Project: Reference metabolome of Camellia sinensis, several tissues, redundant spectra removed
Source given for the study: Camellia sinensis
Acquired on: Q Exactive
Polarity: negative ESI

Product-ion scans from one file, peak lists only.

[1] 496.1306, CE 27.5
61.9883 100
96.9601 5
461.1353 3

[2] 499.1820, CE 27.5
57.0345 29
59.0138 60
61.9883 16
71.0138 70
73.0294 58
85.0295 26
87.0088 12
89.0246 12
96.9601 13
99.0452 17
101.0245 31
103.0400 17
113.0245 19
125.0243 11
131.0350 100
135.0816 10
135.1180 21
145.0295 9
161.0454 14
161.0973 21
163.0402 20
178.0630 17
179.1077 81
193.0869 29
195.0661 20
293.0876 42
455.1938 30
499.1802 89

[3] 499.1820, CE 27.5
57.0345 29
59.0138 60
61.9883 16
71.0138 70
73.0294 58
85.0295 26
87.0088 12
89.0246 12
96.9601 13
99.0452 17
101.0245 31
103.0400 17
113.0245 19
125.0243 11
131.0350 100
135.0816 10
135.1180 21
145.0295 9
161.0454 14
161.0973 21
163.0402 20
178.0630 17
179.1077 81
193.0869 29
195.0661 20
293.0876 42
455.1938 30
499.1802 89

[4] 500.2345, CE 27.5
61.9883 100

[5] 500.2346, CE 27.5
61.9883 100

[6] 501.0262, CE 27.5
59.0138 77
134.9703 2
157.0355 3
159.0149 2
174.9923 21
201.0255 35
217.0029 100
250.9517 2
292.9623 4
334.9716 2
343.0372 4
359.0144 69
360.0164 4

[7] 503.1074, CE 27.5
78.9590 4
79.9573 3
96.9601 100

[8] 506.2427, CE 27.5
61.9883 100
74.9583 4
96.9602 8
351.7060 5

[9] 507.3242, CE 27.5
52.1536 61
57.8084 47
57.8730 47
71.3400 100
71.3434 77
125.7630 58
139.5635 54
141.5721 54
180.3735 61
192.3383 54
387.8711 60
507.3235 97

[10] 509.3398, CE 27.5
59.0138 5
61.9881 14
99.8628 4
164.9608 4
298.3635 4
473.3214 5
509.3405 100

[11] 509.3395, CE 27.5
52.4044 18
53.2068 15
60.1509 16
61.2488 19
61.9882 29
68.3444 17
70.6028 50
87.9077 18
98.2058 25
126.4389 16
142.4755 18
473.3624 100

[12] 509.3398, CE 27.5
61.9880 47
331.1056 51
338.3943 49
359.1989 48
423.0554 60
473.3619 90
509.3357 100
